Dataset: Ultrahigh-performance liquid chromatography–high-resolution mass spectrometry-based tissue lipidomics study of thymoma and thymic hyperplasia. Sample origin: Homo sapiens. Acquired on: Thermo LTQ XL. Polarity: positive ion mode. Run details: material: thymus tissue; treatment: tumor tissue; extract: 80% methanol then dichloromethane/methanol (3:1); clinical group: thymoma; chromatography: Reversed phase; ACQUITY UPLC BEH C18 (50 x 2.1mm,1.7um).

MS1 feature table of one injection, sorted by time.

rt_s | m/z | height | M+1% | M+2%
942 | 296.331 | 1.9e4 | 19 | -
942 | 717.721 | 1.7e4 | 51 | -
943 | 960.820 | 6.1e4 | 60 | -
944 | 995.843 | 1.4e4 | - | -
945 | 890.779 | 8.7e4 | 52 | -
946 | 944.825 | 1.1e5 | 53 | -
946 | 862.746 | 1.7e4 | - | -
946 | 588.605 | 1.5e4 | 46 | -
946 | 1012.805 | 1.2e4 | 85 | -
947 | 888.764 | 7.4e4 | - | -
947 | 986.835 | 1.7e4 | 63 | -
947 | 994.840 | 1.7e4 | - | -
947 | 750.658 | 1.5e4 | 44 | -
947 | 864.763 | 1.4e4 | 56 | -
948 | 561.569 | 6.1e4 | 31 | -
948 | 752.557 | 4.4e4 | 31 | 10
949 | 437.344 | 1.3e4 | - | -
949 | 710.641 | 1.2e4 | 41 | -
951 | 943.814 | 8.6e4 | - | -
951 | 889.766 | 4.3e4 | - | -
951 | 722.663 | 1.1e4 | 51 | -
951 | 866.720 | 1.1e4 | 66 | -
952 | 914.780 | 8.6e4 | - | -
952 | 920.768 | 6.1e4 | 53 | -
952 | 892.737 | 6.1e4 | 56 | 18
952 | 619.612 | 3.7e4 | 30 | -
952 | 948.339 | 2.6e4 | 81 | 63
952 | 970.841 | 2.5e4 | 61 | -
954 | 1082.326 | 2.8e4 | 101 | 95
954 | 696.648 | 1.8e4 | 39 | -
955 | 436.341 | 7.1e4 | - | -
955 | 593.596 | 4.0e4 | 26 | 6
955 | 1020.797 | 1.1e4 | 44 | -
956 | 766.690 | 6.9e4 | 45 | 9
956 | 740.674 | 4.2e4 | - | -
956 | 712.643 | 4.0e4 | 41 | 9
956 | 968.825 | 3.3e4 | 62 | -
956 | 936.820 | 2.0e4 | 73 | 18
957 | 738.659 | 7.0e4 | 38 | -
958 | 250.956 | 4.1e4 | - | -
